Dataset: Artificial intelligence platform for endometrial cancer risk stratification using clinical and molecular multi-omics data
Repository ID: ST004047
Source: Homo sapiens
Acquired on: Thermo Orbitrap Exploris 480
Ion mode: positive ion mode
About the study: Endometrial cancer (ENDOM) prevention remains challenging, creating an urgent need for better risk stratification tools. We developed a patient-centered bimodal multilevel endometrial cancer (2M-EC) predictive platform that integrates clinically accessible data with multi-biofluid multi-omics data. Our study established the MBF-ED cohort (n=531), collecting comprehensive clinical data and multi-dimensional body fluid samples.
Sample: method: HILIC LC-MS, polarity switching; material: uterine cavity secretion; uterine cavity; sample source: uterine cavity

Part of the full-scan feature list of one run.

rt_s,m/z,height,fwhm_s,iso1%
6,74.096,1.5e7,5,-
13,74.096,1.5e7,6,0
21,74.096,1.5e7,7,-
24,475.297,9.5e6,3,32
25,102.128,7.6e6,18,-
26,134.060,6.7e6,3,9
29,663.453,7.7e8,3,46
29,607.391,1.3e8,3,41
29,708.511,5.3e7,3,46
29,551.328,4.7e7,3,36
29,736.542,3.5e7,4,51
29,495.265,2.8e7,3,35
29,685.435,2.0e7,3,36
29,355.284,1.6e7,3,34
29,327.253,1.5e7,3,22
29,73.829,1.3e7,3,-
29,516.425,1.2e7,3,30
29,680.480,1.1e7,3,54
29,439.203,8.0e6,3,36
29,701.409,7.6e6,3,49
29,544.457,7.6e6,3,40
29,488.394,6.5e6,3,-
29,407.385,6.0e7,3,24
29,637.305,2.3e7,3,32
29,429.372,1.3e7,3,42
29,379.354,1.2e7,3,-
29,431.178,1.2e7,3,-
29,536.428,9.5e6,3,25
29,499.333,9.0e6,3,-
29,355.070,8.8e6,3,31
29,393.370,7.6e6,3,-
30,326.341,8.4e7,3,24
30,298.310,6.1e7,3,-
30,351.323,4.7e7,3,-
30,312.326,3.6e7,3,-
30,538.444,3.2e7,3,34
30,340.357,2.7e7,3,-
30,338.341,9.5e6,4,28
30,288.269,9.2e6,3,-
30,323.292,9.0e6,3,-
30,310.310,6.5e6,3,-
31,232.133,7.1e7,2,-
31,369.297,6.7e7,2,-
31,433.177,3.1e7,2,-
31,260.238,2.9e7,3,21
31,385.271,1.4e7,2,-
31,284.295,1.2e7,3,-
31,477.390,8.5e6,3,-
31,270.279,7.3e6,3,-
31,466.373,6.4e6,3,-
31,376.259,4.6e8,3,23
31,347.315,3.7e8,3,23
31,336.311,2.3e8,4,21
31,364.342,1.4e8,3,20
31,413.323,1.1e8,3,22
31,341.266,7.4e7,2,-
31,393.286,4.3e7,3,-
31,493.384,3.0e7,3,-
31,357.240,2.8e7,3,-
31,421.317,2.3e7,3,-
31,280.250,1.6e7,3,-
31,419.372,1.4e7,3,-
31,510.400,7.6e6,7,-
32,391.341,1.2e9,3,24
32,319.284,7.5e8,3,20
32,408.368,4.9e8,3,27
32,151.096,1.0e8,3,-
32,89.060,6.8e7,8,-
32,401.266,4.8e7,3,27
32,436.399,3.7e7,3,29
32,537.410,3.5e7,3,-
32,429.297,3.0e7,3,-
32,565.442,1.5e7,3,27
32,107.070,8.1e6,3,-
32,275.258,8.0e6,4,-
33,363.310,2.6e9,3,23
33,380.337,8.1e8,3,22
33,385.292,1.4e8,3,26
33,457.349,1.2e8,3,30
33,195.123,8.8e7,3,10
33,480.425,7.6e7,3,35
33,609.468,1.6e7,3,-
33,463.399,1.3e7,3,-
33,554.426,1.0e7,3,-
33,295.260,6.3e6,3,-
33,452.394,1.6e9,3,26
33,435.367,1.1e9,3,26
33,445.292,1.2e8,3,24
33,133.086,5.7e7,7,7
33,473.324,4.8e7,3,31
33,581.436,3.6e7,3,-
33,257.248,1.8e7,8,21
33,653.493,1.4e7,3,-
33,285.279,7.5e6,5,-
34,424.362,3.5e9,3,26
34,407.336,3.0e9,3,25
34,429.318,2.4e8,3,26
34,239.149,1.3e8,3,9
34,625.463,3.4e7,3,-
34,510.435,1.1e7,3,-
34,507.424,1.0e7,3,-
34,415.211,1.0e7,3,-
34,396.331,6.9e6,3,-
35,496.420,2.9e9,3,29
35,479.394,8.3e8,3,30
35,501.375,1.6e8,3,25
35,524.451,1.2e8,3,34
35,517.349,8.4e7,3,29
35,482.404,3.1e7,3,-
35,301.274,1.5e7,7,-
35,254.248,6.0e6,5,-
35,468.388,8.0e9,3,28
35,451.362,2.6e9,3,27
35,473.344,3.5e8,3,26
35,489.318,2.2e8,3,24
35,283.175,1.2e8,3,15
35,177.112,4.0e7,7,-
35,117.098,9.0e6,3,-
35,85.101,6.8e6,13,-
36,540.446,4.1e9,3,31
36,523.420,6.4e8,3,31
36,545.401,1.6e8,3,33
36,568.477,1.6e8,3,36
36,562.379,4.7e7,2,-
36,440.358,2.3e7,3,-
36,352.307,1.2e7,3,-
37,512.414,9.5e9,3,29
37,517.370,3.4e8,3,29
37,533.344,2.7e8,3,27
37,327.201,1.1e8,3,19
37,526.430,4.3e7,3,-
37,495.389,1.6e9,3,29
37,589.427,1.3e8,2,34
37,612.503,9.0e7,3,32
37,221.138,9.7e6,8,-
38,584.472,2.9e9,3,34
38,567.446,3.1e8,3,31
38,570.457,3.1e7,3,-
38,484.384,2.2e7,3,-
39,556.440,9.4e9,3,32
39,539.415,1.1e9,3,32
39,561.396,3.4e8,3,31
39,577.370,2.4e8,3,30
39,371.227,9.4e7,3,17
39,542.425,2.1e7,2,-
39,139.112,1.1e7,3,-
39,628.498,2.8e9,3,38
39,611.472,2.2e8,3,34
39,633.454,1.0e8,3,39
39,656.530,7.1e7,3,33
39,614.483,2.9e7,2,21
39,528.409,2.7e7,3,-
40,600.466,1.1e10,3,34
40,583.441,9.1e8,3,31
40,605.423,3.4e8,3,36
40,621.396,2.4e8,3,33
40,415.253,6.7e7,3,17
40,150.118,1.1e7,2,-
41,672.524,2.9e9,3,38
41,655.498,1.7e8,3,37
41,74.726,8.2e7,2,-
41,677.479,8.0e7,2,44
41,700.556,6.1e7,3,44
41,572.437,4.0e7,2,-
41,74.724,1.4e7,4,-
41,644.492,1.2e10,2,37
41,627.467,7.5e8,2,34
41,71.611,3.6e8,2,-
41,649.449,3.6e8,2,36
41,665.423,2.5e8,2,37
41,459.279,4.7e7,3,30
41,658.508,2.6e7,3,-
42,716.551,2.7e9,3,39
42,311.269,1.5e8,3,17
42,699.524,1.2e8,2,39
42,744.583,6.1e7,3,-
42,722.509,3.6e7,2,-
43,693.475,2.5e8,2,34
43,709.449,1.7e8,2,43
43,503.306,4.7e7,2,19
43,616.463,3.6e7,3,-
43,688.518,8.8e9,2,39
43,760.577,1.9e9,2,41
43,671.493,4.6e8,2,-
43,743.550,7.0e7,2,-
43,765.533,3.6e7,2,-
44,732.545,7.5e9,2,40
44,715.519,3.3e8,2,-
44,737.501,1.6e8,2,40
44,753.475,1.2e8,2,35
44,660.489,2.9e7,3,-
45,776.571,4.1e9,2,43
45,804.603,9.4e8,3,44
45,848.629,5.4e8,2,45
45,781.527,7.5e7,3,46
45,86.398,6.3e7,2,-
45,797.501,5.4e7,2,44
45,820.598,2.2e9,3,44
45,864.624,1.3e9,2,48
45,892.656,3.0e8,2,50
45,441.329,2.8e8,3,45
45,432.816,1.6e8,3,49
45,936.682,1.4e8,2,55
45,477.359,1.2e8,3,53
45,96.070,4.8e7,2,-
45,825.555,4.4e7,3,58
45,847.598,3.4e7,2,-
45,841.527,2.6e7,11,46
45,96.181,2.3e7,3,-
45,591.358,2.2e7,3,37
45,424.302,1.6e7,2,-
45,456.349,1.4e7,2,-
45,748.540,1.3e7,3,-
45,99.185,1.2e7,3,-
45,897.611,6.9e6,6,-
46,507.369,8.2e8,2,57
46,529.382,8.1e8,2,60
46,485.355,8.0e8,3,55
46,908.650,5.9e8,3,50
46,463.342,5.2e8,3,52
46,454.829,2.3e8,3,41
46,521.387,2.2e8,2,57
46,476.842,2.1e8,2,34
46,565.412,2.1e8,2,58
46,543.398,2.1e8,2,63
46,498.855,2.0e8,2,-
46,499.373,1.8e8,3,50
46,520.868,1.5e8,2,-
46,996.703,1.4e8,2,56
46,1040.729,7.3e7,2,57
46,490.858,5.6e7,3,13
46,468.845,5.2e7,3,54
46,534.885,4.7e7,2,-
46,696.437,4.5e7,3,34
46,652.411,4.4e7,3,37
46,608.385,4.3e7,3,22
46,512.871,4.1e7,2,61
46,564.358,3.6e7,3,19
46,547.332,2.6e7,4,-
46,465.820,2.3e7,3,58
46,635.384,2.2e7,3,-
46,913.604,2.0e7,2,58
46,520.332,1.7e7,3,-
46,679.410,1.6e7,3,-
46,1068.760,1.3e7,2,-
46,870.584,1.3e7,2,-
46,446.316,1.3e7,3,-
46,957.630,1.2e7,5,-
46,468.329,1.1e7,2,-
46,501.849,9.6e6,3,65
46,340.209,9.3e6,3,-
46,444.309,8.6e6,4,-
46,348.722,6.2e6,5,-
47,573.408,8.1e8,3,63
47,551.395,7.6e8,3,60
47,595.421,4.8e8,3,61
47,639.447,1.8e8,2,68
47,782.568,1.8e8,3,45
47,617.936,1.7e8,4,42
47,587.424,1.7e8,3,-
47,609.437,1.6e8,2,69
47,661.460,1.3e8,2,25
47,542.881,1.3e8,2,-
47,564.894,1.1e8,2,-
47,683.975,6.5e7,2,-
47,586.908,5.9e7,3,-
47,275.277,4.8e7,3,-
47,653.463,4.7e7,4,27
47,246.243,4.4e7,2,-
47,575.886,4.3e7,2,-
47,184.073,4.0e7,2,-
47,675.476,3.6e7,2,71
47,487.833,3.2e7,3,65
47,740.462,2.9e7,3,-
47,684.475,2.6e7,2,-
47,539.846,2.3e7,2,58
47,749.510,2.3e7,2,-
47,608.920,2.0e7,4,-
47,780.551,1.8e7,3,-
47,768.588,1.7e7,2,-
47,630.935,1.7e7,2,-
47,784.489,1.7e7,3,-
47,495.819,1.6e7,3,55
47,697.990,1.4e7,2,-
47,756.553,1.4e7,3,-
47,619.912,1.3e7,4,72
47,832.585,1.1e7,3,-
47,641.924,9.0e6,6,-
47,767.577,7.1e6,3,-
47,71.050,7.1e6,5,-
47,318.300,6.7e6,3,-
47,86.953,6.3e6,3,-
47,758.568,2.1e8,3,44
47,631.450,9.3e7,3,69
47,784.583,9.0e7,3,51
47,806.568,8.2e7,3,47
47,810.599,5.9e7,3,48
47,808.583,5.4e7,3,42
47,786.599,5.0e7,3,56
47,597.898,2.2e7,3,65
47,834.598,2.0e7,3,-
47,794.605,2.0e7,3,-
47,605.886,1.8e7,3,-
47,84.286,7.7e6,3,-
47,578.374,6.5e6,5,-
47,606.426,5.9e6,5,-
48,468.389,4.8e7,10,-
48,709.449,2.4e7,7,-
48,621.397,1.4e7,7,-
48,558.447,1.2e7,8,-
48,451.794,8.4e6,4,-
48,473.344,7.8e6,6,-
49,617.434,2.4e8,4,-
49,123.055,9.3e7,5,7
49,311.269,4.1e7,9,17
49,496.420,1.8e7,9,-
49,424.363,1.7e7,11,-
49,665.423,1.7e7,7,-
49,363.310,1.5e7,11,-
49,561.397,1.4e7,4,-
49,627.898,9.3e6,3,60
49,711.452,6.8e6,3,-
49,512.415,9.7e7,9,31
49,217.105,1.0e7,4,-
49,630.505,6.6e6,7,-
49,721.506,6.3e6,5,-
50,577.371,1.1e7,7,-
50,421.794,9.8e6,9,-
51,675.476,2.4e7,4,-
51,195.123,1.4e7,13,-
51,452.394,6.5e6,10,-
51,100.076,5.9e6,9,-
51,246.243,2.6e7,3,19
51,759.543,1.3e7,7,-
51,319.284,6.2e6,7,-
53,91.290,7.2e6,5,-
54,661.460,7.3e7,5,71
54,697.488,1.5e7,5,80
55,372.293,4.6e7,5,23
55,499.874,4.4e7,7,45
55,362.222,8.6e6,7,47
55,358.277,6.4e6,4,-
56,344.262,6.1e7,4,22
56,980.709,3.5e7,7,57
56,929.580,1.7e7,5,43
56,465.821,1.6e7,5,24
56,473.807,1.3e7,5,-
56,491.359,1.3e7,6,-
56,653.414,7.5e6,8,-
57,485.355,3.8e8,6,52
57,952.677,1.5e8,6,53
57,521.386,1.1e8,6,56
57,476.842,1.1e8,6,41
57,683.473,7.2e7,3,58
57,512.871,2.2e7,5,56
57,487.834,1.7e7,6,52
57,495.820,1.5e7,5,21
57,719.502,1.5e7,3,66
57,330.246,6.3e6,4,-
57,507.369,4.0e8,6,58
57,498.855,8.8e7,5,38
57,1024.735,3.0e7,5,49
57,740.463,1.8e7,9,44
57,534.884,1.5e7,6,56
57,517.833,1.5e7,6,53
57,973.607,1.4e7,5,43
57,697.441,9.0e6,8,-
57,326.378,8.3e6,6,33
57,384.235,6.9e6,5,-
57,316.230,6.4e6,4,-
57,436.774,6.2e6,5,-
58,996.703,1.0e8,5,58
58,543.399,1.0e8,6,64
58,509.847,1.8e7,6,47
58,1068.761,1.6e7,5,52
58,1017.633,9.0e6,5,52
58,523.862,6.4e6,5,62
58,545.875,6.1e6,6,47
59,784.489,1.2e7,8,42
59,1001.656,8.0e6,5,59
59,218.211,6.1e6,5,-
59,529.382,4.2e8,6,56
59,565.412,9.1e7,6,69
59,520.868,6.7e7,6,35
59,1040.730,5.7e7,5,56
59,705.486,3.7e7,4,71
59,531.860,2.1e7,5,58
59,741.515,7.8e6,4,74
60,1084.756,2.9e7,6,57
60,302.305,2.4e7,7,-
60,539.846,1.9e7,5,54
60,556.897,1.3e7,7,76
60,1112.787,7.9e6,5,60
61,551.395,4.0e8,5,61
61,274.274,1.4e8,7,19
61,587.424,7.9e7,7,68
61,542.882,5.3e7,5,38
61,553.873,2.1e7,5,61
61,561.859,1.9e7,5,51
61,578.911,9.5e6,7,56
